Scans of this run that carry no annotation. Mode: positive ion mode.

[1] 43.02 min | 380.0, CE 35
310.0 (108)
311.0 (400)
311.9 (999)

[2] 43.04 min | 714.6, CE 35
245.1 (26)
262.2 (31)
432.3 (28)
516.7 (30)
534.4 (116)
554.4 (73)
696.3 (999)

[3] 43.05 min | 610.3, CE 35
174.1 (29)
195.1 (174)
224.2 (31)
236.2 (86)
365.2 (145)
366.3 (57)
368.2 (107)
369.3 (21)
380.3 (24)
397.2 (980)
398.2 (242)
404.2 (21)
434.2 (37)
436.2 (131)
448.2 (999)
449.2 (228)
577.2 (207)
578.3 (87)
591.3 (22)
592.3 (28)

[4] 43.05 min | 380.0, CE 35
310.1 (128)
311.1 (372)
311.9 (999)

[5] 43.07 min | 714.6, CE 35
262.3 (44)
285.0 (51)
415.6 (30)
458.3 (23)
533.9 (60)
534.5 (207)
566.1 (35)
621.6 (33)
669.6 (33)
696.3 (999)

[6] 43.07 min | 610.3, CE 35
174.1 (34)
192.3 (22)
195.1 (170)
224.1 (36)
236.2 (92)
336.2 (27)
365.2 (132)
366.2 (47)
368.2 (98)
369.2 (21)
397.2 (981)
398.2 (225)
413.3 (20)
434.2 (30)
436.1 (140)
448.2 (999)
449.3 (226)
577.2 (217)
578.2 (68)
591.2 (23)
592.3 (32)

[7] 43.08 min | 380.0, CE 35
310.0 (104)
311.2 (511)
312.0 (999)

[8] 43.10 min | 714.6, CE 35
262.4 (37)
328.3 (29)
425.1 (22)
463.4 (26)
516.4 (157)
534.2 (152)
554.0 (69)
565.3 (23)
573.3 (89)
696.3 (999)

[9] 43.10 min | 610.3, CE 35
174.2 (29)
192.2 (21)
195.1 (161)
224.1 (29)
236.2 (76)
336.2 (25)
348.3 (21)
365.2 (137)
366.2 (47)
368.2 (98)
369.3 (23)
397.2 (999)
398.2 (227)
434.2 (31)
436.2 (126)
437.3 (27)
448.2 (964)
449.2 (198)
577.3 (248)
578.3 (80)
592.2 (31)

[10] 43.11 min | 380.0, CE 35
310.1 (110)
311.1 (408)
311.9 (999)

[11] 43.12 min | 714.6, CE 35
245.1 (27)
358.7 (48)
366.1 (29)
412.0 (21)
440.5 (25)
504.8 (32)
516.4 (142)
534.3 (280)
573.6 (35)
660.7 (45)
696.3 (999)

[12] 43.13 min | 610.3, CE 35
174.2 (39)
192.2 (21)
195.1 (167)
224.1 (27)
236.2 (81)
365.2 (146)
366.2 (51)
368.2 (127)
369.3 (24)
397.2 (941)
398.3 (238)
404.2 (26)
413.3 (21)
434.2 (26)
436.2 (126)
437.1 (24)
448.2 (999)
449.2 (206)
577.2 (216)
578.2 (85)
591.2 (21)
592.2 (23)

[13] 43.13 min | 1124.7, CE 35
863.5 (32)
864.4 (35)
949.6 (21)
994.6 (88)
995.6 (78)
1037.5 (50)
1038.5 (57)
1065.5 (868)
1066.6 (999)
1067.7 (51)
1095.6 (30)
1096.6 (34)
1105.6 (208)
1106.6 (249)

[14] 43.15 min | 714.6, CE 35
268.3 (31)
269.8 (24)
394.7 (35)
492.3 (23)
516.2 (32)
518.3 (23)
534.3 (134)
542.3 (22)
553.6 (75)
599.6 (65)
601.2 (26)
610.0 (20)
640.2 (86)
679.0 (36)
696.2 (999)

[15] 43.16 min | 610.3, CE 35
174.2 (31)
192.2 (22)
195.1 (190)
224.3 (25)
236.2 (96)
336.2 (28)
365.3 (120)
366.3 (42)
368.2 (100)
369.3 (21)
397.2 (997)
398.3 (230)
404.2 (21)
413.2 (22)
434.2 (30)
436.1 (129)
437.2 (20)
448.1 (999)
449.3 (228)
577.3 (218)
578.3 (75)
592.2 (35)

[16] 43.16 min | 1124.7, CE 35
863.4 (33)
864.4 (37)
898.4 (23)
994.5 (71)
995.6 (84)
1037.6 (41)
1038.6 (70)
1065.6 (839)
1066.5 (999)
1067.6 (41)
1095.6 (24)
1096.6 (36)
1105.6 (191)
1106.6 (264)

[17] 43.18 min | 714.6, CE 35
217.5 (21)
293.3 (29)
402.3 (23)
436.1 (22)
516.4 (62)
534.3 (172)
573.6 (42)
657.3 (27)
696.3 (999)

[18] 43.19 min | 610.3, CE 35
174.2 (34)
195.1 (167)
224.1 (37)
236.2 (91)
336.2 (30)
348.3 (25)
365.2 (131)
366.2 (42)
368.2 (121)
369.2 (28)
397.2 (977)
398.2 (217)
434.2 (32)
436.1 (127)
437.3 (23)
448.2 (999)
449.2 (185)
577.3 (246)
578.3 (63)
592.2 (25)

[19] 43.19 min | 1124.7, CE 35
864.5 (40)
899.5 (22)
949.7 (22)
994.7 (37)
995.7 (93)
1038.6 (69)
1065.8 (506)
1066.6 (999)
1067.7 (71)
1096.6 (40)
1105.6 (71)
1106.6 (308)

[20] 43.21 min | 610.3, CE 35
174.1 (29)
192.3 (24)
195.1 (158)
224.2 (28)
236.1 (93)
337.3 (24)
365.2 (137)
366.2 (56)
368.2 (111)
369.2 (22)
397.2 (999)
398.3 (251)
404.2 (20)
413.2 (22)
434.2 (38)
436.1 (131)
437.2 (21)
448.2 (980)
449.3 (236)
577.2 (250)
578.3 (75)
592.2 (29)

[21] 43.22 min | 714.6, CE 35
229.5 (25)
512.0 (30)
516.0 (26)
534.5 (196)
580.1 (44)
620.6 (22)
653.8 (35)
679.3 (21)
696.3 (999)
697.2 (76)

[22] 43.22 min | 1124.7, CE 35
863.6 (26)
864.6 (28)
949.6 (21)
994.5 (58)
995.6 (88)
1037.6 (32)
1038.6 (63)
1062.7 (20)
1065.5 (628)
1066.6 (999)
1067.5 (41)
1096.6 (34)
1105.6 (137)
1106.6 (261)

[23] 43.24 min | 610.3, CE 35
174.2 (28)
195.1 (176)
224.2 (29)
236.2 (91)
336.1 (26)
348.2 (20)
365.2 (137)
366.2 (45)
368.2 (119)
369.2 (27)
397.2 (999)
398.2 (210)
413.2 (20)
434.2 (34)
436.0 (139)
437.2 (32)
448.2 (988)
449.2 (217)
577.2 (223)
578.2 (93)
591.3 (25)
592.2 (29)

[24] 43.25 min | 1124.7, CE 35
863.4 (50)
864.5 (35)
898.6 (21)
948.6 (25)
994.6 (92)
995.6 (68)
1037.6 (56)
1038.6 (40)
1065.6 (999)
1066.6 (834)
1067.6 (36)
1095.5 (35)
1096.6 (32)
1105.6 (230)
1106.6 (241)

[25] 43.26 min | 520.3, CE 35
184.1 (343)
502.3 (999)

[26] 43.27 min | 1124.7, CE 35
863.4 (45)
864.4 (30)
949.6 (21)
994.5 (64)
995.5 (88)
1037.5 (38)
1038.6 (62)
1065.5 (724)
1066.6 (999)
1067.6 (54)
1095.6 (26)
1096.6 (31)
1105.6 (163)
1106.6 (252)

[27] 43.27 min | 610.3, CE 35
174.2 (31)
192.2 (25)
195.1 (180)
196.1 (21)
224.2 (32)
236.1 (84)
336.3 (27)
337.3 (20)
365.2 (121)
366.2 (41)
368.2 (108)
397.2 (943)
398.2 (207)
434.3 (27)
436.1 (134)
437.2 (25)
448.2 (999)
449.2 (213)
577.2 (249)
578.2 (79)
592.2 (26)

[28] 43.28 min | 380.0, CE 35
310.0 (85)
311.1 (335)
312.0 (999)

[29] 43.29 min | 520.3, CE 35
184.2 (345)
502.3 (999)

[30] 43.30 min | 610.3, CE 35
174.2 (27)
195.1 (165)
224.2 (27)
236.2 (91)
336.2 (32)
365.2 (137)
366.3 (54)
368.1 (103)
369.3 (34)
380.3 (21)
397.2 (966)
398.3 (205)
434.2 (25)
436.1 (127)
437.3 (25)
448.2 (999)
449.2 (229)
577.2 (231)
578.3 (71)
591.3 (25)
592.3 (32)

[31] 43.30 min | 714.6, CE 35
254.1 (63)
323.2 (27)
400.3 (32)
516.1 (47)
534.2 (194)
573.4 (34)
655.6 (34)
684.4 (24)
696.4 (999)

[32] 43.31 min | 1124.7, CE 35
863.4 (23)
864.5 (34)
994.6 (39)
995.6 (74)
1037.5 (25)
1038.6 (60)
1065.5 (335)
1066.5 (999)
1067.7 (48)
1096.7 (28)
1105.6 (85)
1106.6 (260)

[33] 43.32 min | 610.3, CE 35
174.1 (29)
192.1 (22)
195.1 (185)
224.2 (35)
236.2 (94)
336.2 (24)
365.2 (142)
366.2 (43)
368.2 (110)
369.2 (21)
380.3 (25)
397.2 (994)
398.2 (208)
413.3 (25)
434.2 (30)
436.1 (109)
437.3 (28)
448.2 (999)
449.2 (217)
577.2 (218)
578.3 (87)
592.2 (30)

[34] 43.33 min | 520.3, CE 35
184.1 (381)
502.3 (999)

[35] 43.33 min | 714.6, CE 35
221.4 (37)
381.3 (26)
383.4 (23)
510.1 (29)
516.6 (59)
534.0 (105)
534.6 (129)
545.8 (26)
573.3 (29)
669.3 (34)
670.1 (41)
696.4 (999)
698.3 (23)
700.6 (34)

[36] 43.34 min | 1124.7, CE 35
863.6 (21)
864.6 (34)
949.6 (26)
994.6 (29)
995.6 (103)
1037.8 (25)
1038.6 (52)
1062.6 (22)
1065.6 (395)
1066.6 (999)
1067.7 (61)
1096.5 (43)
1105.6 (62)
1106.6 (297)

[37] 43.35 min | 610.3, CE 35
174.2 (33)
192.1 (26)
195.2 (173)
224.2 (24)
236.1 (101)
336.2 (28)
365.2 (143)
366.2 (54)
368.2 (110)
369.2 (24)
380.2 (21)
397.2 (999)
398.2 (225)
434.3 (26)
436.2 (115)
437.3 (32)
448.2 (958)
449.2 (226)
577.2 (226)
578.3 (100)
591.2 (22)
592.2 (29)

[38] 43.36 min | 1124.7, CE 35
863.4 (27)
864.5 (41)
899.6 (22)
949.5 (21)
994.7 (67)
995.7 (88)
1037.6 (29)
1038.6 (58)
1065.5 (634)
1066.5 (999)
1067.6 (50)
1095.7 (24)
1096.6 (31)
1105.6 (149)
1106.6 (258)

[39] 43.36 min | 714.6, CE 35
262.4 (180)
332.3 (23)
346.0 (96)
370.3 (44)
427.4 (99)
430.4 (70)
454.4 (23)
491.3 (24)
518.4 (37)
534.2 (379)
553.3 (141)
573.4 (50)
605.6 (56)
608.6 (135)
616.7 (35)
668.3 (229)
670.0 (26)
678.6 (65)
683.4 (70)
696.4 (999)
706.5 (104)

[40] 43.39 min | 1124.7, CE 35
863.5 (35)
864.5 (39)
898.5 (25)
899.5 (21)
994.5 (76)
995.6 (87)
1037.6 (36)
1038.6 (57)
1065.5 (827)
1066.6 (999)
1067.6 (44)
1095.5 (21)
1096.6 (42)
1105.6 (185)
1106.6 (288)

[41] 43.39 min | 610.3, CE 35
174.2 (36)
192.2 (27)
195.1 (163)
224.1 (29)
236.2 (97)
336.1 (25)
337.3 (21)
365.3 (140)
366.3 (45)
368.2 (105)
397.3 (984)
398.2 (219)
436.1 (118)
437.1 (28)
448.2 (999)
449.2 (237)
577.2 (206)
578.2 (85)
591.2 (23)
592.2 (39)

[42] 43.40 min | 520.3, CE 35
184.1 (450)
502.3 (999)

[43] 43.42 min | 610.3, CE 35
174.2 (29)
192.2 (23)
195.1 (194)
224.2 (28)
236.2 (76)
336.3 (22)
348.2 (23)
365.2 (144)
366.2 (58)
368.2 (100)
397.2 (982)
398.2 (229)
404.2 (23)
434.2 (29)
436.1 (127)
437.3 (28)
448.2 (999)
449.2 (224)
577.2 (234)
578.2 (87)
591.5 (23)
592.3 (25)

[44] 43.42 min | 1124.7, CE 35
863.5 (24)
864.5 (36)
899.5 (30)
994.5 (44)
995.5 (98)
1037.6 (27)
1038.6 (71)
1065.7 (520)
1066.6 (999)
1067.7 (47)
1096.7 (35)
1105.6 (100)
1106.6 (294)

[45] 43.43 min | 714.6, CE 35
210.1 (23)
262.5 (131)
292.0 (30)
362.0 (21)
500.6 (30)
504.0 (40)
510.2 (26)
534.5 (32)
560.3 (44)
573.3 (112)
610.6 (68)
678.3 (48)
683.2 (49)
692.7 (58)
696.2 (999)

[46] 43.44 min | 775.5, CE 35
290.8 (185)
337.5 (194)
351.5 (172)
571.7 (234)
573.5 (175)
593.4 (221)
597.1 (271)
611.4 (187)
613.4 (999)
614.0 (271)
635.5 (177)
645.2 (458)
686.8 (174)
693.3 (413)
700.9 (491)
701.8 (601)
703.6 (506)
717.3 (194)
721.3 (912)
739.5 (414)
740.2 (244)
757.2 (888)

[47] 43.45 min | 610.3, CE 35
174.1 (37)
192.2 (29)
195.2 (186)
224.3 (28)
236.3 (95)
336.2 (34)
348.2 (30)
365.2 (144)
366.2 (52)
368.2 (122)
369.3 (24)
397.2 (992)
398.3 (255)
404.4 (21)
434.3 (31)
436.2 (127)
448.2 (999)
449.2 (225)
577.2 (217)
578.2 (106)
591.2 (32)
592.2 (26)

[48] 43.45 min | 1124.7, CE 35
863.4 (31)
864.4 (40)
994.6 (45)
995.5 (78)
1037.6 (23)
1038.6 (58)
1065.6 (512)
1066.6 (999)
1067.5 (67)
1095.7 (21)
1096.7 (34)
1105.6 (116)
1106.6 (266)
1107.7 (22)

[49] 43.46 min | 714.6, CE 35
476.5 (28)
494.4 (30)
504.4 (45)
516.1 (20)
518.3 (49)
534.3 (97)
553.6 (33)
573.6 (55)
587.3 (44)
595.3 (36)
616.9 (52)
639.3 (27)
640.2 (22)
653.3 (34)
671.2 (33)
686.3 (87)
696.4 (999)
699.7 (39)

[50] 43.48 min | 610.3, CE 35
174.2 (33)
192.2 (21)
195.2 (174)
224.1 (24)
236.2 (89)
336.2 (25)
348.2 (21)
365.2 (146)
366.2 (49)
368.2 (129)
369.2 (26)
397.2 (993)
398.2 (242)
404.3 (24)
434.3 (23)
436.2 (113)
437.3 (25)
448.2 (999)
449.3 (227)
577.2 (233)
578.2 (85)
592.2 (26)

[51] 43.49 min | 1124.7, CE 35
863.3 (36)
864.5 (37)
949.6 (21)
994.5 (59)
995.6 (94)
1037.6 (35)
1038.6 (63)
1062.6 (23)
1065.6 (673)
1066.6 (999)
1067.7 (44)
1095.6 (24)
1096.6 (32)
1105.5 (151)
1106.6 (276)

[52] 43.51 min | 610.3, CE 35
174.2 (39)
192.1 (24)
195.1 (191)
224.3 (33)
236.1 (94)
348.2 (33)
365.2 (133)
366.2 (60)
368.1 (113)
369.1 (21)
397.2 (999)
398.2 (248)
434.2 (31)
436.1 (153)
437.2 (21)
448.2 (998)
449.2 (239)
577.2 (251)
578.3 (74)
591.5 (32)
592.3 (26)

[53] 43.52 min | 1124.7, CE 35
863.5 (27)
864.4 (36)
949.6 (23)
994.6 (70)
995.5 (91)
1037.5 (32)
1038.6 (56)
1065.5 (729)
1066.5 (999)
1067.6 (50)
1095.6 (28)
1096.7 (28)
1105.6 (167)
1106.6 (256)

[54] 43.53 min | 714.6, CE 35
262.2 (59)
298.5 (24)
311.5 (54)
439.1 (42)
490.4 (84)
534.0 (106)
534.6 (59)
599.4 (24)
605.0 (24)
678.8 (82)
682.6 (20)
696.3 (999)

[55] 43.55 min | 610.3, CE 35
174.3 (27)
195.1 (181)
224.2 (22)
236.2 (99)
336.2 (25)
365.2 (129)
366.2 (36)
368.2 (112)
369.2 (21)
380.3 (20)
397.2 (944)
398.2 (232)
413.2 (21)
434.1 (34)
436.1 (115)
448.2 (999)
449.3 (210)
577.2 (217)
578.2 (78)
591.2 (31)
592.3 (38)

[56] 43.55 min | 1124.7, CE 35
863.4 (37)
864.5 (34)
949.7 (22)
994.6 (57)
995.5 (92)
1037.6 (31)
1038.6 (59)
1065.6 (623)
1066.6 (999)
1067.6 (50)
1095.6 (26)
1096.7 (21)
1105.6 (145)
1106.6 (255)
1107.7 (21)

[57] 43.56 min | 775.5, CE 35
315.1 (69)
381.1 (51)
396.3 (52)
435.2 (92)
439.3 (47)
459.4 (119)
463.7 (80)
599.4 (228)
613.5 (999)
621.4 (78)
645.3 (141)
652.5 (113)
653.9 (193)
677.5 (81)
679.4 (178)
683.1 (109)
709.5 (57)
721.2 (170)
739.3 (175)
742.7 (153)
753.4 (58)
757.2 (423)

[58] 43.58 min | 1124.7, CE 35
864.4 (39)
899.6 (23)
994.5 (32)
995.6 (87)
1038.6 (70)
1065.5 (306)
1066.5 (999)
1067.6 (64)
1096.7 (32)
1105.7 (71)
1106.6 (256)

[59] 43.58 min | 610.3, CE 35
174.1 (36)
192.2 (22)
195.1 (200)
224.3 (29)
236.2 (83)
348.3 (25)
365.2 (141)
366.3 (49)
368.1 (127)
369.3 (25)
397.3 (989)
398.3 (275)
404.2 (21)
434.1 (35)
436.1 (135)
437.2 (30)
448.2 (999)
449.2 (237)
577.2 (239)
578.3 (100)
591.3 (29)
592.3 (37)

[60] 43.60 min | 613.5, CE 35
185.2 (48)
243.3 (49)
315.4 (49)
335.2 (83)
337.4 (111)
355.2 (82)
383.4 (61)
409.5 (53)
451.4 (51)
475.3 (57)
489.3 (96)
503.4 (248)
515.5 (48)
517.5 (90)
521.4 (570)
529.4 (73)
539.5 (175)
543.3 (91)
557.5 (78)
567.5 (49)
577.5 (79)
595.4 (999)

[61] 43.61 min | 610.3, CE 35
174.2 (38)
195.1 (197)
224.2 (31)
236.1 (93)
336.1 (28)
348.2 (22)
365.2 (140)
366.3 (51)
368.2 (108)
369.3 (21)
380.0 (28)
397.2 (999)
398.2 (255)
434.1 (35)
436.1 (154)
437.3 (24)
448.2 (969)
449.3 (213)
577.2 (251)
578.3 (87)
591.3 (30)
592.3 (26)

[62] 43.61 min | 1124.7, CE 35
863.5 (30)
864.5 (29)
994.5 (52)
995.6 (81)
1037.5 (31)
1038.6 (49)
1065.6 (521)
1066.6 (999)
1067.5 (54)
1096.6 (31)
1105.6 (116)
1106.6 (249)

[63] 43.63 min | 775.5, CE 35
271.0 (83)
275.4 (100)
295.4 (136)
369.6 (108)
387.5 (97)
405.0 (115)
409.3 (111)
499.4 (160)
521.5 (144)
533.1 (133)
583.6 (94)
599.4 (112)
611.4 (110)
613.4 (999)
620.6 (108)
627.9 (95)
671.1 (204)
701.7 (434)
721.6 (114)
732.1 (208)
739.5 (491)
757.5 (578)

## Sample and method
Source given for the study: Spinacia oleracea
Acquired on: LTQ-FT (Thermo Fisher Scientific)
Run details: tissue: leaf; treatment: UV cut film; organism: Spinacia oleracea; cultivar: Kanaji
Repository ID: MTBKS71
